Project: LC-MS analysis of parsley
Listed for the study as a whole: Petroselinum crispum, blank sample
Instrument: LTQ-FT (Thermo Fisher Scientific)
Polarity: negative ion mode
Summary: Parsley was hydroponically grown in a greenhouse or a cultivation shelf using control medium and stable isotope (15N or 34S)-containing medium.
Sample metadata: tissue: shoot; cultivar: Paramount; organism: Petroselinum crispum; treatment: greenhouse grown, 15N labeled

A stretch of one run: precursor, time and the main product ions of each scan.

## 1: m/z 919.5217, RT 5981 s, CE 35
774.5769:100;773.6227:41;756.3964:6;506.4109:10;505.3394:15;488.4355:8;487.3879:9;432.3901:6;431.3423:6

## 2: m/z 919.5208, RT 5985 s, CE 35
773.5836:100;755.4113:5;505.3911:21;487.3824:12;431.2755:8;413.3763:8

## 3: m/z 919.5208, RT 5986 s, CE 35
774.5402:100;773.4240:23;756.4687:7;506.3878:13;505.4439:11;488.3604:4;487.3085:7;432.3978:5;431.2869:6

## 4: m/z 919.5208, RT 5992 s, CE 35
775.4734:100;774.4515:45;773.4239:12;757.0391:9;507.3818:10;506.3569:14;505.3304:8;489.4883:9;488.5460:4;487.5170:6;432.4073:5;431.3726:5

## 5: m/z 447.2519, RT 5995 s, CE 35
279.2719:100

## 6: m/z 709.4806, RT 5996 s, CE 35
447.2433:9;280.2753:15;279.2737:100

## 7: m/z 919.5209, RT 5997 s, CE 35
775.5758:100;774.6784:52;773.3458:4;757.5988:6;507.2509:10;506.4346:10;505.4569:12;488.4681:10;432.3227:5;413.3145:6

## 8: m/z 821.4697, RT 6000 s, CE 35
803.6924:21;799.2404:5;776.8198:11;775.2377:100;757.2848:21;753.3099:5;705.7167:5;687.8096:9;677.2907:6;592.6874:7;543.4360:8;527.7336:5;525.0442:32;485.2293:9;477.1918:4;307.2941:21;289.2767:89;271.2655:12;249.1425:30;237.0186:6

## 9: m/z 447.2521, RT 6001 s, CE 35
279.2254:100

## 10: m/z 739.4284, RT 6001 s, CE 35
693.1899:100;679.3791:9

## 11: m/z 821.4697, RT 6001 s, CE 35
805.3718:12;804.2016:32;786.6193:11;785.4792:7;784.2438:6;780.7647:10;778.6472:7;776.2344:100;775.1777:14;772.6646:8;764.4463:6;762.3909:7;759.7513:18;758.2343:23;757.3327:8;749.2347:5;716.4882:5;678.5358:4;610.3590:6;566.5692:7;564.8289:5;558.1463:6;544.3069:8;543.3066:5;538.1650:4;526.1888:19;525.1160:20;508.3284:11;485.2289:6;479.3804:10;308.2075:14;307.2891:14;290.3103:52;289.2150:62;253.0208:6;249.2750:17

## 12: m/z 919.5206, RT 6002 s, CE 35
775.4785:100;774.5600:42;773.7969:20;757.4319:8;507.3648:8;506.4069:20;505.2875:12;489.3748:5;488.3215:8;487.4217:6;432.4435:4;431.4979:6;414.4172:6
